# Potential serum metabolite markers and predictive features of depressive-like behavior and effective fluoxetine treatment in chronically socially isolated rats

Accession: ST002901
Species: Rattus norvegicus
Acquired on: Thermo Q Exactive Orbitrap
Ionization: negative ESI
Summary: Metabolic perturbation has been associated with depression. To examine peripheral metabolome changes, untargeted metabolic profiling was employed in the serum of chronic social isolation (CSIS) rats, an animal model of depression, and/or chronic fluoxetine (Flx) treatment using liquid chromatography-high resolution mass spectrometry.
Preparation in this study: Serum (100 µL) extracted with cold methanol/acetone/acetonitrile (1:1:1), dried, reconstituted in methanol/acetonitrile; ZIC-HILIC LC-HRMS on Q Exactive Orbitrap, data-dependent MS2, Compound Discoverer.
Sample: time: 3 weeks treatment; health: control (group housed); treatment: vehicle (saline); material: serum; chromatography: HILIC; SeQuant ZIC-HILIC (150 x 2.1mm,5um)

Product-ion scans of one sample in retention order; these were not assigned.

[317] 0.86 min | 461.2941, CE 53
**+++, > 25 %** 79.958, 96.961
**++, 5–25 %** 95.953, 461.295
**+, ≤ 5 %** 363.328, 381.336

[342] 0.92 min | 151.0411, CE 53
**+++, > 25 %** 93.031, 96.018, 109.026, 137.021
**++, 5–25 %** 83.010, 87.111, 92.028, 95.015, 108.023, 124.013, 136.018

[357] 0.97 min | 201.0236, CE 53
**+++, > 25 %** 79.958, 121.067, 201.024
**++, 5–25 %** 106.044
**+, ≤ 5 %** 80.966, 108.023

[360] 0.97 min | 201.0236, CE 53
**+++, > 25 %** 79.958, 122.071
**++, 5–25 %** 106.044, 107.047, 121.067
**+, ≤ 5 %** 80.957, 80.966, 109.026

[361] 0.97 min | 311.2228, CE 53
**+++, > 25 %** 79.958, 119.051, 183.013
**++, 5–25 %** 133.067, 197.028, 311.221
**+, ≤ 5 %** 93.035, 170.005, 184.021, 195.013, 198.036, 216.010, 249.222

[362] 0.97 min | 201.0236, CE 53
**+++, > 25 %** 81.954, 106.044, 121.067
**++, 5–25 %** 123.073
**+, ≤ 5 %** 79.958, 82.962, 108.023, 108.050, 122.071, 138.034

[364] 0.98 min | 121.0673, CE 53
**+++, > 25 %** 106.044, 121.067
**++, 5–25 %** 108.023
**+, ≤ 5 %** 53.023, 57.946, 72.932

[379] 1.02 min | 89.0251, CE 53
**+++, > 25 %** 89.025
**+, ≤ 5 %** 71.014, 87.009

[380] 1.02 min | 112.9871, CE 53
**+++, > 25 %** 68.996
**++, 5–25 %** 112.987

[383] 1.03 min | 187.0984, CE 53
**+++, > 25 %** 79.958, 107.052
**++, 5–25 %** 106.044, 125.099, 187.098
**+, ≤ 5 %** 57.034, 80.966, 95.051, 97.067, 123.047

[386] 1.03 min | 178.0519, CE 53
**+++, > 25 %** 134.062, 178.052
**++, 5–25 %** 55.187, 63.419, 66.784, 91.974, 143.740
**+, ≤ 5 %** 56.582, 57.121, 64.592

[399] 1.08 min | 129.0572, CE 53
**+++, > 25 %** 55.050, 84.944, 85.030, 91.976, 94.866, 99.927

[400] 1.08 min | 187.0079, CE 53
**+++, > 25 %** 107.052, 187.008
**++, 5–25 %** 68.959, 79.958, 84.042, 112.937

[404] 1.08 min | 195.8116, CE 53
**+++, > 25 %** 160.843, 195.812
**++, 5–25 %** 73.439, 123.579, 150.304, 156.769, 159.982

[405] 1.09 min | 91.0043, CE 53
**+++, > 25 %** 50.530, 53.606, 63.801, 65.018, 84.114, 87.059

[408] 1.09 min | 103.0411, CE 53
**+++, > 25 %** 54.291, 59.014, 65.124, 73.030, 88.643, 100.447, 103.041

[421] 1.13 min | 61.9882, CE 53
**+++, > 25 %** 61.988

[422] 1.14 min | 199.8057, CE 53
**+++, > 25 %** 54.973, 96.986, 195.140, 198.155

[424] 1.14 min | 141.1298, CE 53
**+++, > 25 %** 50.886, 85.066, 127.526, 141.130

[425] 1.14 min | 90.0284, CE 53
**+++, > 25 %** 52.011, 59.690, 70.950, 90.029

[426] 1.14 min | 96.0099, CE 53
**+++, > 25 %** 50.003, 68.014, 96.010
**++, 5–25 %** 68.976

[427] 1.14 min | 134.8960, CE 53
**+++, > 25 %** 99.927, 134.896
**++, 5–25 %** 90.993, 91.013

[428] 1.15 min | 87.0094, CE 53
**+++, > 25 %** 51.937, 56.624, 68.032

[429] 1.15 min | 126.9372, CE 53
**+++, > 25 %** 55.462, 59.192, 63.646, 76.190, 82.947, 92.748

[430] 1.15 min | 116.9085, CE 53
**+++, > 25 %** 99.927
**++, 5–25 %** 73.030, 107.039

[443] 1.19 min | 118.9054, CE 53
**+++, > 25 %** 81.605, 90.359, 91.974

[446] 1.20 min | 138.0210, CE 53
**+++, > 25 %** 108.023, 138.021
**++, 5–25 %** 51.622, 52.178, 52.948, 56.261, 56.331, 107.674

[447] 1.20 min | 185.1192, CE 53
**+++, > 25 %** 59.014, 60.993, 76.086, 109.066, 114.102, 142.133

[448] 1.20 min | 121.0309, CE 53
**+++, > 25 %** 121.031
**++, 5–25 %** 71.022, 85.886, 91.974
**+, ≤ 5 %** 56.952, 58.925

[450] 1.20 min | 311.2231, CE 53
**+++, > 25 %** 91.976, 215.066, 231.819, 306.961

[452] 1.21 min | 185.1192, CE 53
**+++, > 25 %** 59.014, 64.770, 145.181
**++, 5–25 %** 56.579, 79.719, 80.264

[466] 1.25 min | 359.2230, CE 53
**+++, > 25 %** 56.259, 62.096, 62.417, 66.565, 79.494, 85.507, 164.157, 185.319, 359.221

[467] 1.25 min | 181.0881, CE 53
**+++, > 25 %** 137.098
**++, 5–25 %** 69.035, 181.088
**+, ≤ 5 %** 90.084

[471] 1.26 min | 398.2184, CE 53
**+++, > 25 %** 61.988, 349.742
**++, 5–25 %** 58.999, 232.150

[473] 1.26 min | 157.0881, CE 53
**+++, > 25 %** 59.014
**++, 5–25 %** 51.274, 60.796, 65.500, 67.345, 76.718, 77.617, 86.553, 91.975, 109.250

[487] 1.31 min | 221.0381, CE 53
**+++, > 25 %** 54.559, 54.973, 61.428, 63.659, 67.693, 70.187, 74.153, 78.363, 81.279, 91.973, 99.144, 115.601, 119.224, 123.631, 123.887, 129.502, 137.786, 166.399, 177.317

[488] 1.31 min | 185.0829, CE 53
**+++, > 25 %** 53.964, 91.977, 141.130

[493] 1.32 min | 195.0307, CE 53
**+++, > 25 %** 65.040, 74.042, 91.020, 91.976, 151.042, 175.044, 195.031

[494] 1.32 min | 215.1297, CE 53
**+++, > 25 %** 169.161, 197.120, 215.130
**++, 5–25 %** 55.979, 76.997

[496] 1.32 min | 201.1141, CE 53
**+++, > 25 %** 139.114, 201.114
**++, 5–25 %** 61.072, 65.078, 91.976

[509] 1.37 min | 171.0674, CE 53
**+++, > 25 %** 56.186, 65.493, 91.975, 116.137, 123.891

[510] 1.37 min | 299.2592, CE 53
**+++, > 25 %** 53.289, 54.727, 66.797, 72.583, 88.388, 95.844, 253.254, 299.258

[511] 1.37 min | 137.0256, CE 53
**+++, > 25 %** 93.035
**++, 5–25 %** 65.040, 137.026

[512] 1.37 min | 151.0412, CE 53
**+++, > 25 %** 107.052
**++, 5–25 %** 151.041
**+, ≤ 5 %** 85.964, 92.027, 95.015, 121.031

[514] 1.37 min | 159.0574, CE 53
**+++, > 25 %** 159.057
**++, 5–25 %** 113.099, 131.063
**+, ≤ 5 %** 109.954

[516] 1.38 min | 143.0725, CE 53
**+++, > 25 %** 143.072
**++, 5–25 %** 91.976, 95.051, 97.067, 106.935

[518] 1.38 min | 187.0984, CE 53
**+++, > 25 %** 59.014, 116.052, 126.102
**++, 5–25 %** 104.008, 115.059

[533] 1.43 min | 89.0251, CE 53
**+++, > 25 %** 89.025
**+, ≤ 5 %** 71.014, 87.010

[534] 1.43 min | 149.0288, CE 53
**+++, > 25 %** 149.029
**++, 5–25 %** 57.034, 91.975, 101.026

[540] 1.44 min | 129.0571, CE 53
**+++, > 25 %** 85.066
**++, 5–25 %** 52.247, 53.264, 60.592, 69.035, 69.372, 102.362

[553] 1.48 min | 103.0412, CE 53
**+++, > 25 %** 57.034, 103.041
**+, ≤ 5 %** 59.014, 61.066, 101.025

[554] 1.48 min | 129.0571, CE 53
**+++, > 25 %** 85.030, 101.026
**++, 5–25 %** 129.057
**+, ≤ 5 %** 57.034

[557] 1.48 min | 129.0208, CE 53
**+++, > 25 %** 85.030, 101.026, 129.021
**+, ≤ 5 %** 99.927

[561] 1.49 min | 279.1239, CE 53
**+++, > 25 %** 96.961
**++, 5–25 %** 79.958, 95.953
**+, ≤ 5 %** 169.015, 191.145, 279.128

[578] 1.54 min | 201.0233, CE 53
**+++, > 25 %** 79.958, 121.067, 201.024
**++, 5–25 %** 106.044
**+, ≤ 5 %** 80.966, 108.023

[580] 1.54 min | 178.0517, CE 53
**+++, > 25 %** 134.062, 178.052
**++, 5–25 %** 132.047
**+, ≤ 5 %** 56.014, 102.036, 121.031

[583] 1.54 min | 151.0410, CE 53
**+++, > 25 %** 93.031, 96.018, 109.026, 137.021
**++, 5–25 %** 92.023, 92.028, 95.015, 108.023, 136.018
**+, ≤ 5 %** 82.006, 83.010, 106.977, 122.034, 124.013

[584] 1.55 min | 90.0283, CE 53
**+++, > 25 %** 90.028
**+, ≤ 5 %** 72.017, 88.013

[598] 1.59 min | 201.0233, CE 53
**+++, > 25 %** 79.958, 122.071
**++, 5–25 %** 106.044, 107.047, 121.067
**+, ≤ 5 %** 56.897, 80.957, 80.966, 177.780

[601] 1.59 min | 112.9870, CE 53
**+++, > 25 %** 68.996
**+, ≤ 5 %** 112.987
